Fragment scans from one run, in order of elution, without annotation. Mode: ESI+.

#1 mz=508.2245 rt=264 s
245.1266=61
264.1013=616
265.1049=57
267.1097=1000
268.1123=36
283.0743=31
291.1443=72
386.1607=83

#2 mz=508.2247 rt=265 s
245.1286=63
264.1014=735
265.1038=48
267.1097=1000
268.1153=30
283.0750=32
291.1433=81
301.0855=25
386.1614=63
386.6634=23

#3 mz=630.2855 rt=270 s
245.1301=27
264.1025=1000
265.1052=55
347.1073=49
386.1618=240
386.6641=103
387.1651=36

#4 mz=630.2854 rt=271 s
245.1281=32
264.1021=1000
265.1056=49
266.1006=24
347.1086=26
386.1625=243
386.6635=114
387.1653=39
389.1724=26

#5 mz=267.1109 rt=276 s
130.0649=47
134.0468=49
165.0229=37
182.0494=258
183.0521=26
248.0961=20
267.1102=1000

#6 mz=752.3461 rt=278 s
264.1020=1000
265.1054=78
386.1628=138
386.6644=60
508.2233=152
508.7241=101
509.2269=43

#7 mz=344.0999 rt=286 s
139.0837=301
191.0443=119
335.0947=204
344.0983=1000

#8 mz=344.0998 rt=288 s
106.9979=120
139.0843=175
182.0395=95
191.0437=112
195.0616=67
196.0952=78
307.1141=72
335.0929=135
344.0985=1000

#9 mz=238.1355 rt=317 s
157.0760=39
180.0764=40
194.0925=50
196.0856=70
197.0934=63
236.1386=123
238.1342=1000

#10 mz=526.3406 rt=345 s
130.0649=1000
131.0684=86
170.0608=31
227.1754=58
229.1537=27
300.1707=674
301.1735=120

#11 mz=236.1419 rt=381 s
85.0636=55
96.0203=58
136.0520=553
138.0503=90
142.1226=1000
143.1272=83
236.1411=807

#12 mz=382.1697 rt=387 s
149.0751=96
172.1334=109
187.0221=96
211.1435=110
215.0171=231
233.0254=87
255.1128=229
261.1268=73
269.1875=97
317.0836=164
382.1682=1000

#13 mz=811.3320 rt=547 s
234.0643=24
409.1622=1000
410.1655=213
411.1679=26
422.1471=24
425.1552=314
426.1592=74

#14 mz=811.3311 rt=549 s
119.0483=27
234.0651=38
302.0911=34
409.1624=1000
410.1658=213
411.1711=28
422.1490=35
425.1564=344
426.1580=76
615.2349=22

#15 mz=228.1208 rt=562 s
140.0394=396
158.0495=221
208.1076=387
217.1140=1000

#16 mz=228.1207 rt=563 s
140.0380=67
201.5897=56
207.6068=494
208.1082=91
208.5967=68
216.6121=1000
217.1138=201
225.6183=74

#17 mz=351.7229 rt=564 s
208.1082=127
217.1139=542
342.7165=178
351.7220=1000

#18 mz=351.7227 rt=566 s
208.1078=160
217.1133=521
226.1200=77
342.7159=123
351.7209=1000

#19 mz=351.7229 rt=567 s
208.1073=136
217.1134=591
330.1503=105
342.7155=274
351.7217=1000

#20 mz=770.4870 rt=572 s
376.2597=478
377.2633=135
393.2865=236
394.2887=84
395.2327=238
395.7343=109
396.2354=31
398.2418=1000
399.2448=193
404.2383=136
404.7411=63
582.8596=180
583.3610=123
583.8633=40

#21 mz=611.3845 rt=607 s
119.0854=61
123.1151=36
155.0311=102
229.0742=34
277.1413=79
307.1584=95
308.1595=37
309.2031=67
324.1415=241
325.1687=769
326.1724=119
343.1799=1000
344.1831=194
361.1906=201
362.1947=47
611.3826=644

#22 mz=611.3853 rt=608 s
119.0845=63
155.0303=45
211.0643=57
307.1584=103
309.2064=52
324.1415=161
325.1687=859
326.1724=139
343.1794=1000
344.1827=240
361.1907=239
611.3828=733

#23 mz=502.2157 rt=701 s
82.9804=106
100.9910=124
110.9750=283
126.9701=640
130.9471=129
144.9808=288
154.9650=191
174.9373=760
192.9478=274
218.9269=86
223.1006=162
236.9378=175
239.0954=1000
241.1108=116
254.9487=88
257.1062=669
275.1164=380
293.1275=102

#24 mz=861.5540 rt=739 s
390.2323=145
391.2357=29
450.2530=1000
451.2563=233
452.2587=30
861.5518=413

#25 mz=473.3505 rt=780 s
85.1010=55
95.0859=39
112.0279=249
121.0324=31
131.0019=199
149.0119=46
217.1272=158
223.0490=191
226.1325=35
267.1629=153
285.1737=113
303.1842=71
322.2264=1000
322.7278=361
323.2298=88
359.2105=176
377.2207=53
473.3481=198

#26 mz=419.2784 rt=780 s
269.1396=51
322.2270=155
322.7301=63
419.2773=1000

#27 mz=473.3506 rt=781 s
85.1006=46
95.0853=42
112.0280=254
131.0012=203
149.0121=35
217.1272=229
223.0483=211
226.1332=40
267.1639=173
285.1734=124
285.2433=37
303.1841=59
322.2263=1000
322.7286=350
323.2285=120
359.2107=179
360.2144=35
473.3484=158

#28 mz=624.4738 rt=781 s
217.1270=292
226.1334=45
285.2433=46
321.2399=65
322.2264=1000
322.7287=323
323.2279=105
323.2552=106
323.7281=28
325.2350=989
326.2390=95
331.2324=41
359.2109=80
473.3492=532
473.8508=312
474.3522=87
474.8517=32
622.0284=115

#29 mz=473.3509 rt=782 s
85.1017=59
112.0280=369
131.0016=180
149.0116=53
217.1272=244
223.0496=200
267.1633=140
285.1740=119
303.1850=103
322.2268=1000
322.7284=399
323.2296=62
331.2321=45
359.2116=171
473.3509=207

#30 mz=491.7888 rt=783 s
105.0698=77
122.0967=49
191.1183=40
217.0983=58
229.0657=187
247.0759=100
298.0868=150
316.0972=88
340.6646=1000
341.1654=390
341.6680=94

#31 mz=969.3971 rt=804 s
367.1372=48
969.3942=1000

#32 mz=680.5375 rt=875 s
231.1431=180
350.2575=1000
350.7594=420
351.2610=107
351.7621=21
353.2661=960
354.2694=150
359.2628=21
387.2424=39
515.3957=416
515.8975=285
516.3994=103
516.9005=25

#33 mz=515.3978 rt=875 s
85.1009=61
95.0855=50
112.0280=273
131.0017=129
223.0493=205
231.1431=429
240.1481=45
295.1953=185
296.1978=35
313.2061=124
313.2748=37
331.2157=69
350.2580=1000
350.7596=447
351.2613=108
387.2429=170
405.2533=36
515.3962=352

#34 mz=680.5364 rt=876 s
231.1432=166
350.2584=1000
350.7600=420
351.2609=117
351.7621=22
353.2664=904
354.2698=141
359.2639=22
387.2425=36
515.3961=439
515.8978=291
516.3989=109
516.9006=26

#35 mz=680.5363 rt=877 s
231.1427=159
350.2575=1000
350.7592=405
351.2605=108
351.7616=21
353.2658=991
354.2693=171
387.2419=34
515.3957=406
515.8975=269
516.3986=99
516.9005=23

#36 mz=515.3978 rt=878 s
85.1012=55
95.0851=45
112.0280=282
131.0013=130
223.0487=205
231.1428=378
240.1485=35
295.1949=183
296.1972=32
313.2052=122
313.2737=46
331.2160=65
350.2574=1000
350.7588=379
351.2604=116
387.2417=175
405.2521=34
515.3950=362

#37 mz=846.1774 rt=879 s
350.2573=1000
350.7588=411
351.2601=107
351.7614=28
352.2545=23
515.3954=357
515.8973=232
516.3983=84
680.5338=24

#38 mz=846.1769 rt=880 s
350.2581=1000
350.7598=436
351.2615=119
351.7624=25
352.2559=23
359.2635=23
515.3965=373
515.8983=240
516.4000=82
516.9005=24
680.5361=21
681.0367=21

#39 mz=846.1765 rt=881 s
350.2582=1000
350.7599=417
351.2611=104
352.2558=24
359.2634=23
515.3967=358
515.8981=228
516.3998=85
680.5348=21

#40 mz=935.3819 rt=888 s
69.0335=41
155.0701=135
932.3702=147
932.8783=163
933.3816=159
935.3813=1000

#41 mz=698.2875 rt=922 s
131.0854=43
159.1167=1000
160.1202=113
174.1403=156
393.0893=50
433.1172=114
551.1932=58
565.2134=29
607.2576=90
622.2828=203
623.2837=99
635.2900=83
698.2841=132

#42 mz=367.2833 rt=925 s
102.0914=75
116.1069=141
123.1171=50
283.2629=64
367.2821=1000

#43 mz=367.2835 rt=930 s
116.1065=84
123.1169=57
283.2632=56
367.2818=1000

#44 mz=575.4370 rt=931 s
307.1941=1000
308.1980=156
325.2051=840
326.2087=160
343.2160=268
344.2201=47
575.4332=226

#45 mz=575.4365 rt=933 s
307.1946=1000
308.1984=183
325.2058=846
326.2083=156
343.2160=274
344.2192=47
575.4346=260

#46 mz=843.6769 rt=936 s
307.1944=1000
308.1972=157
325.2053=873
326.2101=162
343.2156=204
344.2193=46
575.4335=514
576.4390=199
577.4393=56

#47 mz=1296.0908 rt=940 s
637.3049=110
659.2872=1000
660.2902=403
661.2929=69
974.4269=100
974.9306=170
975.4351=148
977.4352=135
977.9397=161
978.4425=94
1292.5767=324
1293.0798=518
1293.5796=675
1293.9165=104
1294.0820=380
1294.2484=134
1294.5823=266
1296.0884=342

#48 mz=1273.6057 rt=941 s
581.2428=135
582.2465=41
637.3056=1000
638.3088=349
639.3120=65
1273.6039=344

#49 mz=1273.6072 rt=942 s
581.2427=141
582.2458=42
637.3056=1000
638.3085=359
639.3112=69
1273.6041=300

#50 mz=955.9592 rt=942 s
525.1802=29
581.2422=307
582.2465=101
637.3049=1000
638.3083=368
639.3110=79

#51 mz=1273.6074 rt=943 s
581.2426=179
582.2461=52
637.3050=1000
638.3083=419
639.3112=88
1273.6022=284

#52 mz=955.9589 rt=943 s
525.1805=25
581.2421=298
582.2457=91
637.3043=1000
638.3079=353
639.3111=78

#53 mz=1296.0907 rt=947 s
637.3036=111
638.3082=46
659.2863=1000
659.7879=36
660.2899=349
661.2917=72
974.9407=49
975.4549=54
975.9536=29
977.4347=180
977.9349=216
978.4370=115
978.9396=43
1292.5737=70
1293.0809=142
1293.5823=177
1294.0884=111
1296.0845=399

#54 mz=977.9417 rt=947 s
581.2443=32
637.3049=143
638.3097=57
654.3333=37
659.2868=1000
660.2900=346
661.2921=90
974.4259=44
974.9374=117
975.4486=105
975.9517=67
977.9379=835

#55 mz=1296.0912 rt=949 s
637.3077=181
638.3113=75
639.3145=23
659.2896=1000
659.7901=71
660.2932=577
661.2951=133
977.4373=33
977.9402=30
1293.0836=21
1293.5901=27
1296.0879=61

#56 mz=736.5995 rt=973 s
245.1586=52
378.2890=537
378.7909=258
379.2922=74
381.2974=1000
382.3015=188
557.4425=256
557.9446=201
558.4456=73
558.9477=20

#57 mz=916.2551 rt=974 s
378.2894=1000
378.7911=467
379.2924=125
379.7936=27
380.2870=23
557.4431=435
557.9455=297
558.4461=104
558.9467=28
736.5983=43
737.0973=34

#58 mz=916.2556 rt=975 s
378.2893=1000
378.7911=466
379.2928=127
379.7948=25
380.2880=26
557.4430=409
557.9448=307
558.4464=106
558.9471=37
559.4456=20
736.5961=41
737.0964=36
737.5989=20

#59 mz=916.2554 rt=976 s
378.2887=1000
378.7905=456
379.2917=132
379.7939=24
380.2857=24
557.4421=461
557.9435=319
558.4469=105
558.9484=33
736.5950=36
737.0963=36
737.6008=23

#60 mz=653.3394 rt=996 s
126.0317=48
161.0368=55
244.0798=184
311.1411=69
353.1880=113
367.2033=84
447.1708=65
597.2740=106
653.3390=1000

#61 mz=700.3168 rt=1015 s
659.2872=1000
660.2903=363
661.2933=74
677.2972=199
678.3002=52

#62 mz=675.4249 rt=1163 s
533.4558=34
675.4225=1000

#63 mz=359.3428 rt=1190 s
122.0837=92
123.0918=499
135.0914=76
149.1088=51
359.3423=1000

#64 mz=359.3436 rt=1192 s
122.0844=91
123.0916=404
135.0920=46
149.1076=56
359.3422=1000

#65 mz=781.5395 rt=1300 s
198.9756=53
272.1004=64
781.5368=1000

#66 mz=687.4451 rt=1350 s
685.4364=1000
687.4419=164

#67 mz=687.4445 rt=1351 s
685.4348=1000
687.4413=158

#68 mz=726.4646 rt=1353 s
685.4374=1000
686.4412=479
687.4440=106

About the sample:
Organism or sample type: Burkholderia
MS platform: impact
This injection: extract: ethyl acetate; strain: Burkholderia cenocepacia J2315; medium: LB; genotype: hmgA variant
Study: Burkholderia trimethoprim LB
